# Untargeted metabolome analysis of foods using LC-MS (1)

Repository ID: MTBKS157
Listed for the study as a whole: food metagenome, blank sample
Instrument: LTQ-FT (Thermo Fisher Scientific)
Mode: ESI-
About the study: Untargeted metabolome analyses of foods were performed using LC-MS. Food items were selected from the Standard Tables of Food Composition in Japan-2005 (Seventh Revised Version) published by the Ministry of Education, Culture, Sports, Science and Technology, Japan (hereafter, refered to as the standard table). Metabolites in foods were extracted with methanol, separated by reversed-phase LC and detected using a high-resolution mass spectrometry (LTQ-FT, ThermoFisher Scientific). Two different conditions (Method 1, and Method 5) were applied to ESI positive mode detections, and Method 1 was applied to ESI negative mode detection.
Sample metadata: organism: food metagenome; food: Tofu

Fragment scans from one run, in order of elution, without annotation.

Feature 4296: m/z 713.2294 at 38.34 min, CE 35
ProductMz: 341.241 371.211 389.154 431.141 460.988 491.091 517.310 533.124 551.004 691.730
Height: 4 4 40 18 17 53 100 4 35 3

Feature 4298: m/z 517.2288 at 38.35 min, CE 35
ProductMz: 153.054 161.026 191.069 205.069 206.173 223.025 224.143 365.216 385.143 386.259
Height: 21 15 6 66 9 27 3 12 100 17

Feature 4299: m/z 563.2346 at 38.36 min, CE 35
ProductMz: 269.060 461.043 517.314 518.298 519.456 545.716
Height: 8 2 100 44 4 5

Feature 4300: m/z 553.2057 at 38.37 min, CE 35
ProductMz: 517.280
Height: 100

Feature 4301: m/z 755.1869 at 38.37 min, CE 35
ProductMz: 261.058 285.171 305.160 449.187 591.154 646.516 690.285 710.190 718.208 719.075
Height: 15 15 81 100 37 14 18 15 17 14

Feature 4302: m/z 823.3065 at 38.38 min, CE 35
ProductMz: 356.173 568.533 708.036 709.463 788.811 800.530 801.639 806.340 809.400 810.082
Height: 18 22 46 18 18 32 19 57 100 48

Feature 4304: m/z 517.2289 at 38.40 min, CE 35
ProductMz: 153.030 160.949 191.133 205.123 206.137 223.007 232.871 365.218 385.160 386.249
Height: 23 15 7 65 9 30 5 11 100 14

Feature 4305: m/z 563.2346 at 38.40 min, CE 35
ProductMz: 269.110 270.192 517.252 518.344 520.251 545.298
Height: 12 4 100 13 3 2

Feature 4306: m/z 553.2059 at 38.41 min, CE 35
ProductMz: 517.311
Height: 100

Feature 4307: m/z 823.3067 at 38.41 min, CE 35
ProductMz: 568.449 664.528 694.459 708.379 709.592 779.646 792.751 805.528 809.530 815.479
Height: 29 29 36 58 22 29 20 25 100 19

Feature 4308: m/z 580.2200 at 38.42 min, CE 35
ProductMz: 357.200 375.033 517.296 518.203 533.184 534.121 537.516 541.215 550.400 561.290
Height: 5 6 100 4 14 21 7 7 6 20

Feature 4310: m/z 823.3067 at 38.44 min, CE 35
ProductMz: 568.219 661.149 708.344 779.373 794.773 800.620 802.129 809.461 810.117 815.626
Height: 26 26 55 34 26 37 33 100 92 50

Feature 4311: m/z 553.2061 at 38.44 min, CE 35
ProductMz: 517.289
Height: 100

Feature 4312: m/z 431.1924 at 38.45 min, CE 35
ProductMz: 130.907 143.017 161.086 179.055 224.974 265.287 269.157 371.160 412.395 413.345
Height: 5 11 11 100 47 6 11 9 6 9

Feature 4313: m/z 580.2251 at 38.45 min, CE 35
ProductMz: 315.079 375.274 417.120 517.355 533.256 534.132 537.337 550.047 561.206 562.353
Height: 3 5 4 100 12 7 5 3 17 5

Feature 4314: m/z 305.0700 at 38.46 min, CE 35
ProductMz: 225.123 226.115 287.138
Height: 100 52 3

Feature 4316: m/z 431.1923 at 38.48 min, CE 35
ProductMz: 130.875 142.980 160.990 178.998 224.967 269.078 371.228 385.105 389.396
Height: 3 9 5 100 40 2 6 5 4

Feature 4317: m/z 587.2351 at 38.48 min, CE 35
ProductMz: 443.375 485.257 525.294 541.318
Height: 100 36 8 6

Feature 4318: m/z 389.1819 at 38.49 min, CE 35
ProductMz: 113.044 160.974 191.082 209.208 227.066 311.217 329.169 343.138 344.138 371.240
Height: 3 4 3 23 10 3 7 23 3 100

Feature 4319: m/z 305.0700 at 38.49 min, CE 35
ProductMz: 96.890 225.157 226.185 287.164
Height: 64 100 41 2

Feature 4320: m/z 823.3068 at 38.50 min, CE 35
ProductMz: 665.371 667.026 717.657 745.855 790.428 800.665 801.544 803.435 807.548 810.297
Height: 14 12 10 19 13 17 13 100 11 36

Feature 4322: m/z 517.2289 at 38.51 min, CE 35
ProductMz: 148.918 153.035 160.939 190.085 190.973 205.106 223.030 363.345 365.291 385.253
Height: 3 25 14 3 8 73 26 2 12 100

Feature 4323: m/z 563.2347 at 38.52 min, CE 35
ProductMz: 517.286
Height: 100

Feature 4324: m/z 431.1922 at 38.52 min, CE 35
ProductMz: 142.982 160.963 179.001 224.971 351.138 371.242 385.295
Height: 8 7 100 41 3 4 5

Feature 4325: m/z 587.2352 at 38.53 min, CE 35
ProductMz: 443.286 485.242 525.284 541.346
Height: 100 33 8 4

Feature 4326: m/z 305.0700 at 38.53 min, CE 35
ProductMz: 225.136 226.102 287.089
Height: 100 39 2

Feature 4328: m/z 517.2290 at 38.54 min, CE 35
ProductMz: 148.971 152.954 160.968 190.993 205.034 223.047 265.062 365.185 385.250
Height: 3 37 14 5 79 27 2 13 100

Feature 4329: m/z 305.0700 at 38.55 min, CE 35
ProductMz: 96.845 225.076 287.140
Height: 46 100 3

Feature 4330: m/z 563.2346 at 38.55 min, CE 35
ProductMz: 517.257
Height: 100

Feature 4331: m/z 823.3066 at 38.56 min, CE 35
ProductMz: 261.226 305.083 413.391 479.216 699.859 779.256 790.614 801.634 804.767 805.455
Height: 34 100 27 28 28 31 25 29 69 34

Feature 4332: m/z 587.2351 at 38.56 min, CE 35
ProductMz: 443.261 485.253 525.389 541.331
Height: 100 36 9 3

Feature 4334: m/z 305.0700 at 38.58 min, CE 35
ProductMz: 96.851 225.096 287.207
Height: 43 100 2

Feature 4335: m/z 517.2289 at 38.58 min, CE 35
ProductMz: 153.141 161.007 179.091 191.087 205.208 223.071 232.946 365.251 385.263
Height: 32 10 2 6 81 28 6 10 100

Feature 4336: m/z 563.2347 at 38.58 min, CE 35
ProductMz: 517.334
Height: 100

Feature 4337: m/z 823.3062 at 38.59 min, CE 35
ProductMz: 261.071 305.192 643.164 648.433 707.483 743.158 761.234 761.836 779.383 805.015
Height: 43 80 34 36 23 21 46 32 24 100

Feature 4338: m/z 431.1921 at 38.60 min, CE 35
ProductMz: 143.024 149.049 160.901 179.003 180.135 223.133 224.939 352.130 371.238 385.195
Height: 14 4 11 100 4 3 43 14 5 11

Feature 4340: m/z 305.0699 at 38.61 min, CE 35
ProductMz: 96.895 225.080
Height: 47 100

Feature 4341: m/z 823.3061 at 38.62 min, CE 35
ProductMz: 261.278 305.212 508.406 518.192 624.248 625.156 629.412 708.227 743.386 779.203
Height: 24 100 26 22 23 29 26 22 36 84

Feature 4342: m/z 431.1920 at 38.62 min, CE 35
ProductMz: 143.037 161.060 178.910 180.015 223.154 224.938 352.182 385.206
Height: 6 8 100 3 2 40 6 13

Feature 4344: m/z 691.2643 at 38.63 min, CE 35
ProductMz: 304.964 487.484 488.383 518.307 532.290 575.863 576.506 647.408 672.616 673.507
Height: 33 82 34 36 100 41 36 89 56 50

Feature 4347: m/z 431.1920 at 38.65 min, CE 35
ProductMz: 142.915 161.018 178.936 180.089 225.003 352.083 371.254 385.204
Height: 8 8 100 4 44 9 2 23

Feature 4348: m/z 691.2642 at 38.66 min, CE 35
ProductMz: 305.010 487.420 517.487 531.358 532.416 575.486 576.295 644.656 647.465 673.150
Height: 53 56 31 28 79 28 99 35 100 84

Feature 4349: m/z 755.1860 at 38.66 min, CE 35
ProductMz: 254.939 284.965 305.185 337.359 449.207 591.323 593.058 718.983 732.781 737.411
Height: 20 57 100 14 13 26 13 16 15 14

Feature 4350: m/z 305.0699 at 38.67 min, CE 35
ProductMz: 97.892 225.163 226.125 227.113 288.147 289.120
Height: 4 60 100 34 3 3

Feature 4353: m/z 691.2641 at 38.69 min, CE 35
ProductMz: 450.681 487.536 488.287 532.257 576.313 611.195 623.794 647.578 668.311 673.346
Height: 46 48 65 76 100 41 44 38 57 79

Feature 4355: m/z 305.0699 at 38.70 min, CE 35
ProductMz: 97.920 98.908 225.180 226.111 227.086 289.232
Height: 5 30 65 100 47 3

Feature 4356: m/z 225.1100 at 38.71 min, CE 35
ProductMz: 135.080 147.056 163.046 165.088 166.121 178.993 181.166 195.041 207.058 209.025
Height: 28 43 45 83 6 27 91 7 100 25

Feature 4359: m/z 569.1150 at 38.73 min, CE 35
ProductMz: 172.943 197.120 265.093 327.200 353.024 371.033 389.008 522.418 523.126 551.103
Height: 5 10 10 13 2 100 8 2 3 5

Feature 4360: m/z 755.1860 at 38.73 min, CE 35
ProductMz: 284.191 285.068 305.119 351.375 443.044 504.537 591.438 592.524 689.449 737.896
Height: 58 73 100 35 75 43 57 36 40 91

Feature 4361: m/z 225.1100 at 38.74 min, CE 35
ProductMz: 135.056 146.960 163.036 165.043 165.921 179.001 181.041 195.154 207.132 208.994
Height: 24 41 48 59 9 13 81 12 100 29

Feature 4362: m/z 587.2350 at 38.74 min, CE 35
ProductMz: 443.276 444.379 485.259 486.359 525.281
Height: 100 19 31 7 7

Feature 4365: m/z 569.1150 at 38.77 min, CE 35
ProductMz: 172.927 197.096 265.149 327.164 353.059 371.177 389.171 551.148
Height: 6 15 8 12 2 100 8 7

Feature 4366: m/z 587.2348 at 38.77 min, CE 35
ProductMz: 443.266 444.290 485.276 486.302 525.301 526.351
Height: 100 20 31 8 8 2

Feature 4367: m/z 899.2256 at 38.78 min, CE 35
ProductMz: 449.119 655.464 703.002 819.127 827.481 833.402 841.938 842.578 875.407 884.469
Height: 70 5 8 4 39 4 12 100 13 30

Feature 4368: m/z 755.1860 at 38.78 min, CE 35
ProductMz: 285.259 305.205 306.229 327.000 444.363 468.563 591.154 592.311 711.850 738.196
Height: 77 65 49 50 47 86 64 59 44 100

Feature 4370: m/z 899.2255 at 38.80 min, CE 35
ProductMz: 269.067 287.030 449.176 703.042 827.606 842.567 875.605 880.697 883.892 884.564
Height: 7 9 100 6 26 80 8 5 4 19

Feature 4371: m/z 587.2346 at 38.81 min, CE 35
ProductMz: 443.316 444.290 485.274 486.295 525.295
Height: 100 20 31 7 8

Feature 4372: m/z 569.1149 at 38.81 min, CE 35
ProductMz: 172.881 197.040 265.116 309.038 327.200 371.031 389.043 523.087 550.266 550.957
Height: 7 16 8 3 11 100 8 5 3 4

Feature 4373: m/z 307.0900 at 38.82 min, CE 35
ProductMz: 96.854 98.911 225.130 226.116 227.078 289.122
Height: 84 15 29 36 100 4

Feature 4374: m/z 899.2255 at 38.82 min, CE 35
ProductMz: 449.222 655.526 703.144 827.467 828.101 842.810 843.580 875.778 884.774 885.612
Height: 31 13 14 27 26 100 17 12 39 12

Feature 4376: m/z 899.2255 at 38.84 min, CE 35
ProductMz: 269.079 287.110 449.138 655.568 702.923 827.540 842.603 854.801 875.651 884.603
Height: 5 9 100 5 6 21 43 6 10 13

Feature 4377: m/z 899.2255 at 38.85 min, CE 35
ProductMz: 449.283 655.489 703.755 827.635 828.407 842.785 843.648 875.818 884.500 885.118
Height: 22 10 5 30 11 100 4 8 4 43

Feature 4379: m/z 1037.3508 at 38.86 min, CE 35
ProductMz: 295.342 770.460 830.667 974.261 993.049 994.723 1010.449 1018.457 1019.500 1020.347
Height: 35 27 48 21 98 33 57 100 95 42

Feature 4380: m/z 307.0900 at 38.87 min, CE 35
ProductMz: 96.896 98.881 225.171 226.086 227.111 261.014 289.145
Height: 77 8 19 16 100 3 4

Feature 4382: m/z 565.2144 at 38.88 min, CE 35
ProductMz: 197.164 241.048 283.219 313.142 343.148 403.189 519.234
Height: 2 11 3 3 26 100 4

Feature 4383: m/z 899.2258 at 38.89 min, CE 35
ProductMz: 449.245 450.216 821.894 827.965 828.708 842.690 843.663 876.111 881.459 884.856
Height: 96 31 8 30 8 100 33 24 16 42

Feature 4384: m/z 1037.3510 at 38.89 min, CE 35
ProductMz: 587.371 716.296 736.589 863.234 947.010 948.659 973.596 994.333 1002.595 1019.575
Height: 100 21 65 21 38 60 34 28 68 21

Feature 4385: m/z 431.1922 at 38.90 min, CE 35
ProductMz: 130.950 179.048 225.041 268.088 269.180 371.427 385.260 387.884 389.377 412.970
Height: 5 23 6 55 75 5 100 8 14 8

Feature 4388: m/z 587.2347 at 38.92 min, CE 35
ProductMz: 443.281 485.243 525.286
Height: 100 39 10

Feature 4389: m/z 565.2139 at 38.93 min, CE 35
ProductMz: 197.042 241.128 283.193 313.104 343.214 403.174
Height: 2 14 2 3 25 100

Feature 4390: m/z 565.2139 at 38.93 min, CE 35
ProductMz: 241.099 313.105 343.143 344.141 403.197 404.209
Height: 11 4 23 4 100 17

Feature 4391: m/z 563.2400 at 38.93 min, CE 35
ProductMz: 269.128 419.104 449.338 477.397 503.347 517.269 519.206 521.325 535.327 543.305
Height: 40 6 6 7 10 100 16 6 6 6

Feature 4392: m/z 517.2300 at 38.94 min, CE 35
ProductMz: 148.995 191.028 205.181 232.820 292.993 311.011 385.240 449.332 471.254 473.261
Height: 35 40 28 100 85 32 33 32 72 15

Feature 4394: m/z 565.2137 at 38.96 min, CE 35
ProductMz: 197.193 241.127 283.068 313.068 343.143 403.186
Height: 2 12 3 4 26 100

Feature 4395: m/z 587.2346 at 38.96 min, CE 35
ProductMz: 443.243 485.355 525.374
Height: 100 33 8

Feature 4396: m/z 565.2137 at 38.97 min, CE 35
ProductMz: 241.138 313.130 343.157 344.167 403.202 404.197
Height: 10 3 20 4 100 14

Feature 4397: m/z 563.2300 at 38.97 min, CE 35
ProductMz: 197.108 269.103 341.229 401.145 419.265 433.212 473.200 517.280 519.174 521.401
Height: 3 26 3 4 6 4 7 100 15 4

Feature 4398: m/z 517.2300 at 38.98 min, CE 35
ProductMz: 148.868 160.899 191.082 222.935 233.026 293.078 385.213 449.221 471.185 479.331
Height: 56 41 50 17 100 80 49 47 76 18

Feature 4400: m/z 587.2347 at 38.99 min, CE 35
ProductMz: 443.250 485.315 525.401
Height: 100 36 9

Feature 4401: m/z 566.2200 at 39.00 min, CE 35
ProductMz: 241.121 313.114 343.174 344.188 403.179 404.226
Height: 10 3 20 3 100 15

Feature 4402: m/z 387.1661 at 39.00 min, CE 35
ProductMz: 112.946 118.867 142.996 163.132 207.079 209.144 225.060 279.159 341.168 369.247
Height: 4 3 4 100 37 4 19 3 4 30

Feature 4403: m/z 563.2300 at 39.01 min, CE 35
ProductMz: 269.036 419.162 430.021 431.219 461.349 467.189 517.338 519.186 544.352 545.342
Height: 17 13 11 15 11 10 100 12 9 13

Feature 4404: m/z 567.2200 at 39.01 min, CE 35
ProductMz: 241.138 242.106 313.201 314.180 343.207 344.146 345.190 403.288 404.219 405.256
Height: 10 7 3 3 12 22 7 48 100 32

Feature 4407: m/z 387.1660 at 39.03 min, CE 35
ProductMz: 112.932 118.974 142.871 163.109 207.149 209.133 225.161 279.187 341.123 369.230
Height: 3 3 3 100 39 3 21 4 7 31

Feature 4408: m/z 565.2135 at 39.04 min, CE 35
ProductMz: 241.130 243.213 313.336 315.073 343.201 344.138 345.205 403.180 404.196 405.203
Height: 13 7 3 3 18 16 17 47 73 100

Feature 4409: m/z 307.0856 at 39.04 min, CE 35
ProductMz: 96.892 225.175 226.120 227.087 261.053 289.025
Height: 45 4 7 100 3 4

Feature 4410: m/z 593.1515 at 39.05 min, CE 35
ProductMz: 253.080 269.171 413.307 449.513 546.831
Height: 100 13 3 2 37

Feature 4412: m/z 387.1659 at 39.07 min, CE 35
ProductMz: 112.939 118.969 143.032 163.046 207.089 209.253 225.168 279.220 341.324 369.206
Height: 2 3 3 100 28 2 21 3 4 30

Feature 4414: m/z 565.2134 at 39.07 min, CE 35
ProductMz: 197.156 241.155 242.051 243.091 343.171 344.160 345.240 403.244 404.217 405.248
Height: 2 14 12 5 21 17 19 48 80 100

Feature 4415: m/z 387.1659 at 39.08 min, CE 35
ProductMz: 113.032 142.946 163.066 164.125 207.119 208.093 225.091 279.168 369.185 370.275
Height: 4 4 100 14 32 4 16 4 27 8

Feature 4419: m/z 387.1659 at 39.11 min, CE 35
ProductMz: 113.019 118.997 143.016 163.062 164.102 207.073 208.141 225.088 369.222 370.317
Height: 4 4 4 100 12 32 4 17 31 6

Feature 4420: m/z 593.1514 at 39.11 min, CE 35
ProductMz: 253.057 267.843 269.109 413.164 449.346 546.808
Height: 100 3 14 8 4 39

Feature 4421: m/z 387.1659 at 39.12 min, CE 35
ProductMz: 163.057 164.074 191.104 207.123 208.117 209.091 225.099 226.184 370.196 371.275
Height: 77 94 13 16 32 100 15 18 48 23

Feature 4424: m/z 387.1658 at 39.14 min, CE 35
ProductMz: 112.922 118.953 163.064 164.052 207.033 208.099 225.082 279.202 369.201 370.279
Height: 4 5 100 13 28 4 17 4 33 5

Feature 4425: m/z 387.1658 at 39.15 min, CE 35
ProductMz: 147.039 163.036 164.085 207.077 208.176 209.092 226.113 227.230 370.203 371.309
Height: 12 89 100 13 33 90 25 16 43 23

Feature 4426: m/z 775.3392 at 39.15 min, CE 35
ProductMz: 387.244 533.293 717.714 731.418
Height: 100 2 3 5

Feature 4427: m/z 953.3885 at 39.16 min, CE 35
ProductMz: 618.637 627.948 791.254 844.768 890.652 909.443 912.650 921.447 923.233 935.466
Height: 51 65 53 37 43 50 33 30 48 100

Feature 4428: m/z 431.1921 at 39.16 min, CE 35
ProductMz: 179.070 223.189 267.974 269.066 311.253 371.108 385.215 388.336 389.336 411.270
Height: 11 14 100 86 15 21 77 25 18 10

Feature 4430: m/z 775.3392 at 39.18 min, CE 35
ProductMz: 387.256 663.995 668.951 718.030 765.467
Height: 100 2 3 4 3

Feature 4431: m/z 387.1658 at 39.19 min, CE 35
ProductMz: 163.043 164.122 165.115 207.111 208.083 209.166 226.167 227.180 370.242 371.203
Height: 78 100 14 23 48 99 17 23 55 29
